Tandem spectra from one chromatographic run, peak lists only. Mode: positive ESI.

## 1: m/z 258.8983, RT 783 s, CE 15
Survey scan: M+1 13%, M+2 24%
160.0497 100
146.0928 95
126.9846 88
159.0940 86
175.0913 81
241.1346 79
201.1012 77
229.1413 77
160.1133 67
173.1100 67
82.0532 65
189.1025 58
173.0784 54
161.0862 44
161.1050 44
162.1243 44
179.1033 37
188.1175 35

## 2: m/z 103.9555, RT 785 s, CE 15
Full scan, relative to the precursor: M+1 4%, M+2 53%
95.7772 100
66.0971 83
98.2409 78

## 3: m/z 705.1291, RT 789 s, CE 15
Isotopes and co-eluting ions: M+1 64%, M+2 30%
705.1275 100
638.6962 24
548.3253 21
396.8160 19
386.3900 18
275.1760 18
194.1832 15
462.2820 15
594.1213 14
59.0513 14
152.1488 13
539.5635 13
102.9845 12
516.7047 12
322.9278 12
301.7976 12
248.1662 11
294.1917 11
341.9567 11
348.2486 11
364.1474 11
633.4006 10

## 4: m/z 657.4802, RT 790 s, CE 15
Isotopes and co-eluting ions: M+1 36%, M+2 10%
344.9652 100
657.4734 80
470.8492 69
426.4440 67
184.8299 62
472.2437 62
360.9552 59
645.6445 57
291.1107 55
371.1508 53
586.4501 53
512.9147 52
304.3068 50
375.7460 50
404.9601 50
508.7119 50
457.4016 47
456.1889 43
529.2152 43
271.1439 41
532.1443 41
609.0463 41

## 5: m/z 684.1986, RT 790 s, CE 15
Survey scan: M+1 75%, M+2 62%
341.0151 100
281.0499 37
73.0471 29
355.0706 28
342.0147 20
147.0640 17
207.0326 16
221.0821 16
431.0857 14
501.1735 14
508.5339 13
205.0509 13
324.9837 12
356.0757 11
221.0876 11
429.0867 10
266.9957 9
326.8844 9
308.7802 8
418.9914 8
615.4918 8
355.0571 7

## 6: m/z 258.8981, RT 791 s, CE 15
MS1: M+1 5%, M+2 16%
214.1332 100
95.0607 95
164.0990 93
201.1382 93
200.1409 81
211.1820 55
188.0677 52
173.0688 50
136.0730 48
213.1142 48
140.9532 45
151.0879 45
176.1048 43
159.1111 40
206.1462 38
109.0630 36
216.0973 36
194.1692 33

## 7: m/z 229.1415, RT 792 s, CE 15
148.0887 100
174.1238 75
160.0774 71
189.1141 63
163.0965 48
150.0765 43
168.9800 43
213.1121 42
114.0329 42
64.0196 35
147.0905 35
163.1333 35
213.1333 35
172.0477 34
185.0171 34
189.1068 34
131.0581 32
190.0992 32
229.1416 32
149.0018 29
187.7757 25
105.0454 23

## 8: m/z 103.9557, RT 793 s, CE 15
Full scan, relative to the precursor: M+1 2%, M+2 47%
74.9838 100
88.9882 94
81.9345 85
90.1175 81
73.8890 75
76.9332 75
56.0641 65
59.9358 65
66.9787 54
58.0731 40
72.0643 40
89.9589 40
66.8923 38
94.1194 38
81.8851 38
84.8877 37
77.9698 35
84.9831 35
88.9573 34
60.9154 32
86.0066 31
99.9126 31

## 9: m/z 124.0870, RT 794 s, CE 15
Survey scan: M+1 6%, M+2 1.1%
83.0615 100
124.0854 96
124.0908 79
121.0754 44
100.1126 42
85.0878 32

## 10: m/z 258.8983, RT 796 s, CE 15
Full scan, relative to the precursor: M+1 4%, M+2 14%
68.9038 100
172.0205 88
78.9114 85
129.9073 72
176.1172 70
99.0680 69
206.2050 67
64.0141 64
106.0665 64
218.2217 64
63.0196 61
107.9386 61
139.0515 61
115.0782 60
87.9236 57
123.0505 57
219.0658 55
194.0885 54
207.8994 54
60.9616 52
135.0922 52
143.9621 52

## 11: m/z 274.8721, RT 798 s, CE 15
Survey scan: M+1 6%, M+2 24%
201.0473 100
218.1216 80
201.0403 78
124.0845 69
89.0428 64
205.1071 56
220.0888 52
262.1163 47
162.1302 46
147.0348 46
196.0843 44
237.0121 44
154.0791 43
169.0760 41
143.0524 39
86.0050 34
219.0942 34
246.1002 34
205.1349 33
162.1355 33
214.1615 29
145.0635 28

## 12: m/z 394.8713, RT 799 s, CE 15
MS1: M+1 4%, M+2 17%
206.2021 100
332.1088 55
381.1071 45
211.1139 41
355.1877 35
249.0897 32
174.9196 30
135.0061 29
317.0343 28
122.9287 23
132.8861 23
94.9307 22
256.2005 20
324.2650 20

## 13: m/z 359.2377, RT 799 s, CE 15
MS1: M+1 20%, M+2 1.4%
359.2405 100
255.1207 8
302.1123 5
301.1461 5
279.0583 5
311.2479 5
221.7712 4
188.0735 4
191.0069 4
214.1544 4
255.2814 4
301.1002 4
215.1166 4
317.1404 3
163.0847 3
211.1102 3
210.2132 3
218.0631 3
237.1137 3
341.0148 3

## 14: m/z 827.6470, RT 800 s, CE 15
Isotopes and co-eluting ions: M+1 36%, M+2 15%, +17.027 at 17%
827.6415 100
258.8976 9
226.9500 8
523.4731 8
330.9362 8
135.0054 7
124.9187 7
191.9964 6
771.4846 6
191.0055 6
305.1080 6
407.1316 6
595.0609 6
227.1318 6
316.8520 5
452.8324 5
114.8960 5
192.9064 5
459.7775 5
728.0724 5
628.7766 5
740.4542 5

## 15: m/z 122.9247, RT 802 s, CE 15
107.0720 100
55.9429 66
75.1053 55
107.0762 51
52.9147 50

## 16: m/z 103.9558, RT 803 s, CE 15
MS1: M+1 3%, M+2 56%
82.2792 100
98.4325 89

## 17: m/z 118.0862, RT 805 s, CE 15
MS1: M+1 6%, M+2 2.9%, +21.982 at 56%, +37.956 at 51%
84.1009 100
78.9835 97
81.8950 97
70.9222 83
109.0672 71
111.9591 67
65.0695 64
110.0630 59
76.9383 58
77.0972 55
78.0440 55
96.0910 55
67.0067 52
75.8830 52
82.9764 51
102.0198 51
50.9090 48
72.9452 48
96.1295 48
73.8788 48
68.9467 47
75.0489 47

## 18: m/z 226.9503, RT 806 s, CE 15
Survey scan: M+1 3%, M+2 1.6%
100.9558 100
98.9597 77
98.9633 50
140.9181 48
124.9683 34
99.9708 32
183.0669 30
171.0917 29
138.0520 29
97.9234 28
152.0609 27
72.9397 27
201.0733 26
143.9742 24
101.0302 23
88.9713 22
102.9631 22
149.0104 22
125.8700 21
99.9607 20
172.0908 20
207.0116 20

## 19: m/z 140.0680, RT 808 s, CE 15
98.9608 100
100.9571 48
99.9631 6
102.9564 5
59.9295 5
101.1314 4
116.9695 3
112.9935 3

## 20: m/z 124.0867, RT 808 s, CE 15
124.0896 100
84.9590 61

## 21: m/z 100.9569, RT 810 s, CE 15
91.9608 100
95.9363 77
83.9873 25
76.9771 22
56.0351 21
80.9810 21
70.0844 21
57.9913 20
55.9474 19
86.9213 18
51.0465 18
55.9868 18
82.8748 18
66.8905 17
76.0013 16
51.8950 16
70.9764 16
91.9357 15
79.9239 15
96.9906 14
84.9157 14
51.9438 13

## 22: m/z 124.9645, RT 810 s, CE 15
74.3488 100

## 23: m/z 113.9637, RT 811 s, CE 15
89.0561 100
83.4453 75

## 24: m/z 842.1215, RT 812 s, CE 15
604.7405 100
751.6042 91
824.4786 77
810.6067 76
714.9346 75
814.6896 64
705.6047 58
761.9232 58
828.9374 58
715.7966 58
683.9047 51
589.2977 50
628.9684 50
470.2642 50
782.3818 50
798.1621 49
785.1403 47
805.3281 47
266.1922 45
828.2245 45
223.0986 40
563.7754 39

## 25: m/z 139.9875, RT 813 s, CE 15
93.0117 100
69.9873 90
137.1403 80
72.0259 74
76.0119 72
70.0649 71
68.0627 70
135.1534 70
126.9652 67
95.9324 67
98.9610 64
112.1022 61
69.9216 60
84.0177 57
69.9179 57
132.0761 56
129.9404 56
53.0555 52
76.0908 51
74.9487 50
50.0226 49
71.9389 49

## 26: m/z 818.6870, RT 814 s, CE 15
778.7923 100
798.3914 93
717.5315 92
692.1670 75
736.5235 73
730.5395 72
577.3016 62
415.1597 60
704.8491 58
814.2267 58
803.7266 55
782.7924 52
789.7400 52
783.9985 49
362.0163 48
454.5331 48
569.2846 45
391.1884 44
719.7660 44
445.3199 43
804.8435 43
750.3307 43

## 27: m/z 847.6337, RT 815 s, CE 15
813.5654 100
808.8660 39
834.7899 38
785.8301 37
827.7092 35
730.2872 30
825.5780 30
743.8671 29
745.0314 29
709.7380 29
804.7948 29
745.6564 28
621.3294 24
713.8244 23
548.9629 22
780.8831 21
691.4348 21
569.2484 21
699.3533 21
464.2574 20
694.6729 20
740.1094 20

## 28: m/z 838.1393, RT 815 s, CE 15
233.0438 100
835.1689 66
831.0212 59
598.2961 58
789.6074 51
654.3284 46
615.9541 45
670.2874 44
120.0600 43
742.3404 39
641.4967 37
435.5190 35
631.0139 35
798.8823 32
811.3494 32
91.0566 31
831.4037 31
659.8399 30
693.0887 29
818.3776 28
457.2788 27
560.2806 27

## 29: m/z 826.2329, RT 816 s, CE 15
568.6960 100
792.3788 47
526.5967 39
807.9841 36
800.8864 36
697.7924 34
717.8780 34
676.6392 33
127.0856 32
808.9240 31
670.3237 30
70.0670 30
477.1911 30
746.6055 29
311.1061 26
181.0640 25
524.7391 24
777.8289 24
708.1368 24
529.7248 23
628.3381 23
703.3703 23

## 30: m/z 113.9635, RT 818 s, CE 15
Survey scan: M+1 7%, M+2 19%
60.9578 100
71.0242 87
70.9763 84
53.9667 81
88.0474 81
76.9234 66
74.0487 65
79.0697 64
74.0657 63
68.9277 41
54.0856 39
57.9902 29
91.9025 24
90.0079 22
72.9974 19
98.9357 19
71.0003 19
59.0538 17
100.9936 15
67.9780 15
76.0252 13
75.9085 13

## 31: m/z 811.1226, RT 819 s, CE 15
776.7786 100
701.1284 52
719.8481 44
804.8842 41
755.4355 37
566.1783 36
795.1862 35
205.0965 34
129.1024 31
476.6563 31
711.1323 31
757.8230 31
618.2942 30
621.9282 29
469.7534 29
759.3906 29
762.5320 29
381.7910 28
636.1633 28
427.3752 27
676.2878 27
682.4404 26

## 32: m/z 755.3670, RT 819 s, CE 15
666.1597 100
314.2779 88
740.5308 73
130.0536 45
671.5782 45
748.7394 44
638.8163 42
579.7213 39
736.3702 39
460.2197 38
752.7229 38
583.2895 36
718.7844 33
530.8816 33
616.7042 32
730.1602 32
601.1699 30
654.9033 30
648.8826 29
653.6231 28
670.8073 28
447.6941 27

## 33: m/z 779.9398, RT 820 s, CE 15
166.9480 100
449.8794 32
704.3320 31
122.0714 29
171.0746 26
224.1053 21
479.7705 20
534.9966 19
754.3466 19
495.8840 19
604.3032 19
622.6315 19
295.6790 18
692.9933 18
705.7348 18
669.2863 18
125.0451 17
438.4835 17
521.2178 16
758.2614 16
769.0640 15
392.1810 14

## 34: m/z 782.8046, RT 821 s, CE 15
138.1315 100
168.1172 44
769.4183 44
766.3468 42
636.8518 35
84.0799 29
138.0571 29
747.3747 28
418.3578 23
278.1547 22
498.6772 22
376.8395 22
718.0140 22
623.8176 21
631.5251 21
297.1677 21
437.4271 21
587.6945 21
664.7676 21
153.8042 19
244.0927 19
326.1468 19

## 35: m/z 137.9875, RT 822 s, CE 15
120.7994 100
98.9619 48
60.2621 36
70.6796 21
126.5454 16

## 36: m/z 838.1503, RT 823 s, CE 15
683.9352 100
776.7318 38
808.8646 31
627.8123 26
824.5161 25
507.9268 23
187.1113 22
654.6069 20
622.0588 19
786.8206 19
387.1671 19
396.1391 18
510.7643 18
621.8874 18
656.2422 18
142.9373 17
337.8482 17
577.6793 17
713.7891 17
380.1587 16
400.1586 16
535.8005 16

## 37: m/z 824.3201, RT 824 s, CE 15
750.9064 100
74.0982 97
610.3840 59
709.6845 57
295.2043 52
450.7517 51
536.9702 47
659.9450 47
424.1481 43
719.3383 43
648.7100 42
668.3686 41
796.3838 41
130.0523 38
541.8578 38
248.0783 37
704.7038 33
734.2523 32
745.7670 32
136.0617 29
280.2692 29
294.8548 29

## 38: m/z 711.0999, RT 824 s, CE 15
660.0593 100
630.5739 98
313.9717 91
705.9819 87
581.1666 83
584.7068 81
578.3478 72
398.8305 69
334.7588 67
359.7206 65
409.9821 63
684.8107 63
76.0728 59
253.0896 56
282.1016 54
508.2891 54
545.3125 54
585.6034 54
184.0740 52
125.0341 50
88.0384 48
188.1437 46

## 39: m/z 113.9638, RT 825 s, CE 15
50.0569 100
71.9245 38
57.0132 37
88.9340 33
72.9391 30
80.9327 21
65.9376 21
96.0309 19
101.8972 17
97.0086 16

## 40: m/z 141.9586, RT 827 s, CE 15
89.0389 100
102.9555 49
119.9539 35
86.9394 33

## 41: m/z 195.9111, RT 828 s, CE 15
113.9640 100
72.9366 48
120.9503 27
83.9499 22
158.9703 17
146.0968 11

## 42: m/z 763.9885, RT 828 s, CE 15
202.2518 100
420.1920 61
199.1835 57
717.6421 48
744.6401 44
340.9220 42
316.0281 36
527.2549 32
636.8108 32
148.1094 31
471.1990 31
682.3306 30
683.0704 28
368.9644 26
393.7091 26
540.2728 26
571.7398 26
702.7254 25
700.3110 22
583.2925 21
740.3055 21
112.0494 20

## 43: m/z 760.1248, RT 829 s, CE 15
658.6814 100
252.1304 93
523.2445 85
129.1059 83
222.0836 80
691.2117 80
673.3210 78
511.1562 76
692.8658 71
434.2838 68
562.6317 68
232.0817 63
337.1125 61
405.2336 61
480.6766 61
720.8503 59
454.8022 56
594.8273 54
370.1364 51
538.9872 51
646.6854 51
437.9133 49

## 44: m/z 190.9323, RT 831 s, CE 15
125.0366 100
190.9333 84
132.9018 78
163.0972 58
112.9231 57
97.9682 49
148.9196 47
135.0427 44
90.9044 36
112.9713 36
114.9578 33
55.9391 31

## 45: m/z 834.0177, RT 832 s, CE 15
818.8813 100
669.5790 71
686.8042 65
802.1840 58
708.1257 56
619.3474 51
760.9310 51
711.0755 47
203.1010 44
435.9248 43
770.4549 40
637.0512 39
71.0256 36
174.1894 36
663.5611 36
636.5933 35
655.7817 35
192.0805 33
587.8316 32
393.9244 31
650.5483 31
250.1185 28

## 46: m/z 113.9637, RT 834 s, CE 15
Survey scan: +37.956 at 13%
60.9800 100
91.1264 79
102.0064 76
89.9478 72
97.1141 59

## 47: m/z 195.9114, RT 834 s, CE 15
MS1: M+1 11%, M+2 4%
87.1059 100
114.9568 83
96.9605 59
136.9221 48
113.9654 42
100.9584 41
72.9372 38
70.9469 32
112.9208 28
147.8844 27
107.9499 25
158.9593 23
87.9411 21
89.9403 21
72.9342 15

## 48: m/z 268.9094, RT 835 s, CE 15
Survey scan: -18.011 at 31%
148.9060 100
166.9366 83
185.8759 74
222.9974 65
184.9455 61
174.9003 52
169.8683 51
182.9085 51
132.9058 48
189.9476 48
198.9227 48
212.8728 48
68.9826 46
213.9216 46
164.1175 43
110.9025 42
167.9159 42
200.9252 42
128.8718 41
214.8255 41
172.8628 40
196.8629 38

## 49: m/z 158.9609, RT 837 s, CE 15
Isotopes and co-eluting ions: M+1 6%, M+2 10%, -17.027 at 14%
104.2905 100
122.0922 77
133.9556 68
72.9806 64

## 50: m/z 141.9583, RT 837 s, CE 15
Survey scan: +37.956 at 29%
104.0085 100
102.0100 45

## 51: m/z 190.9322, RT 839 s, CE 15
137.8753 100
132.9042 73
97.9322 67
135.0463 67
71.9310 58
97.9551 57
176.0137 48
152.9055 42
55.9363 40
146.9891 40
122.9049 37
112.9557 35
122.0975 33
131.8999 32
97.0630 28

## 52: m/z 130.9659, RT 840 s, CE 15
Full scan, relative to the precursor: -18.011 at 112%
112.9562 100
64.0174 66
113.9618 50
90.0479 47

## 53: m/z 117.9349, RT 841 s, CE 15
69.1879 100

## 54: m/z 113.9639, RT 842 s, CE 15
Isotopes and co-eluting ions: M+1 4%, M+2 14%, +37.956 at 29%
77.9319 100
85.0166 78
61.0496 34
92.0446 31
77.0269 23

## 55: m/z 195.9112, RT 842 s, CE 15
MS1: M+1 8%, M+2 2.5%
179.8574 100
138.9484 78
177.9726 78
145.9092 71
89.9400 66
72.9377 57
113.9614 43
115.9624 43
116.9286 41
110.0396 29
90.9471 24

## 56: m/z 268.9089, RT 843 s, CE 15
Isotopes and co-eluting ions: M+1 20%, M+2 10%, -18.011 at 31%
149.9055 100
131.9254 44
193.9102 36
132.9046 35
135.8626 30
166.9360 29
210.8787 29
238.8796 27
166.9677 25
183.0927 24
134.9084 22
168.9202 22
187.8547 22
234.8501 22
243.1213 21
171.8481 20
208.9025 19
139.8633 18
140.8751 18
149.8971 18
221.1014 18
267.0249 18

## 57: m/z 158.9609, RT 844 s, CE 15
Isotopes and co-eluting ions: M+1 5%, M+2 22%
134.0696 100
111.4582 93
114.9597 61
115.0558 42

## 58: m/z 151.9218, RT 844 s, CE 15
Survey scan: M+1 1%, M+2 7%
72.9385 100
113.9608 52
113.9571 18
90.9493 13
112.9649 9

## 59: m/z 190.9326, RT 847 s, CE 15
96.0446 100
185.8116 78
141.8677 69
114.9267 64
116.9294 55

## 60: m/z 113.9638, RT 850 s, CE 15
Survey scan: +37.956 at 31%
61.7936 100
103.7921 87
80.0375 76
86.1037 73
82.8434 62
93.5690 58
108.2169 58
68.8005 53
95.6896 53
101.2308 47
60.3177 45
61.1390 40
85.7586 40
51.7392 40
88.3830 33
90.6684 33
59.1981 33
88.3348 31

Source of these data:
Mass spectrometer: Waters SYNAPT G2-S
